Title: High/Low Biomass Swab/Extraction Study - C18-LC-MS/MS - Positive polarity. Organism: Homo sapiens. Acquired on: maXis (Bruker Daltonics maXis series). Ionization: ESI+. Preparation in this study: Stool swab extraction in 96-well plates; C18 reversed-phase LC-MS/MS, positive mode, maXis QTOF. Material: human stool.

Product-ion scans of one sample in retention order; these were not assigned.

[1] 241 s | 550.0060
very strong (> 60 %): m/z 337.103,519.035,526.995,364.894,534.406,510.068,183.040,471.492,233.080,115.959,508.059,537.006,347.070,395.487,541.549,417.231,519.004
strong (25–60 %): m/z 490.111,547.320,221.146,384.185,173.991,287.205,293.946,338.102,434.068,449.222,457.481

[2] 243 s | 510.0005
very strong (> 60 %): m/z 429.462
strong (25–60 %): m/z 263.948,341.114,285.254,274.096,409.116,163.085,262.838,334.013,184.078,306.892,342.941,338.179,356.989,337.105,406.723,431.458,333.054
medium (5–25 %): m/z 162.007,508.072,281.139,289.142,452.299,495.987,323.952,467.967,396.167,233.109

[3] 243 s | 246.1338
very strong (> 60 %): m/z 186.114,202.959,162.119,175.120,162.975,123.040
strong (25–60 %): m/z 205.014,129.064,225.113,101.061,175.015,172.096,204.927,224.925,141.001,222.063,236.928,163.026,144.964,145.036,166.941,116.002,152.045,206.036,242.017,188.992,218.978,190.095

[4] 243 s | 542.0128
very strong (> 60 %): m/z 507.497
strong (25–60 %): m/z 508.002,498.994,509.995,442.478,150.969,498.499,516.523,449.243,451.514,502.009,507.947,433.936
medium (5–25 %): m/z 250.906,428.704,230.017,500.985,386.476,395.368,395.902,175.990,275.949,339.218,520.516,145.079,510.490,212.913,306.154

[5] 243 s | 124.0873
very strong (> 60 %): m/z 124.087
strong (25–60 %): m/z 98.038,100.032
medium (5–25 %): m/z 91.024,88.020,102.024,113.034,113.962,81.015,84.956,112.020,109.049,98.103
weak (≤ 5 %): m/z 116.157

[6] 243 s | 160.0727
very strong (> 60 %): m/z 97.966
strong (25–60 %): m/z 117.929,116.966,139.060,115.007,141.086,158.061,100.076,77.002,149.062,141.952
medium (5–25 %): m/z 101.946

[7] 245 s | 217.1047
very strong (> 60 %): m/z 217.105
strong (25–60 %): m/z 198.047
medium (5–25 %): m/z 97.028,169.986,203.129,210.896,132.079,187.999,133.931,198.153,176.991,158.011,182.087,201.061,105.035,135.959,189.050,176.972,160.987

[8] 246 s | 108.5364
very strong (> 60 %): m/z 87.000
strong (25–60 %): m/z 95.074

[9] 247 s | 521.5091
very strong (> 60 %): m/z 498.485,507.495
strong (25–60 %): m/z 463.951,236.989,358.090,235.983,498.434,249.993,395.486,86.098,510.504,350.166,428.066,489.979,420.996,285.856,343.199,355.960,451.974,461.111,238.949,442.982,290.049,472.205,336.908,508.516,173.011,299.012

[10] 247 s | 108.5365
very strong (> 60 %): m/z 105.020,87.008,88.023,98.018,97.028
medium (5–25 %): m/z 99.127

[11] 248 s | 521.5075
very strong (> 60 %): m/z 507.492,498.489
strong (25–60 %): m/z 498.997,451.506,516.500,314.130,509.498,414.211,514.266,341.937,347.937,337.112,499.469,508.003,234.870,322.176,499.255
medium (5–25 %): m/z 189.058,299.201,484.296,133.081,499.499,228.915,261.110,297.059,510.001,427.244,457.090

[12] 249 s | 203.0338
very strong (> 60 %): m/z 143.999
strong (25–60 %): m/z 145.009,130.086,171.066,105.041,160.988,163.982,100.022,144.065,157.023,162.012,84.959,182.229,163.021,195.017,178.977,82.013,97.992,142.979,101.061,160.105
medium (5–25 %): m/z 175.097,114.972,162.998,180.032
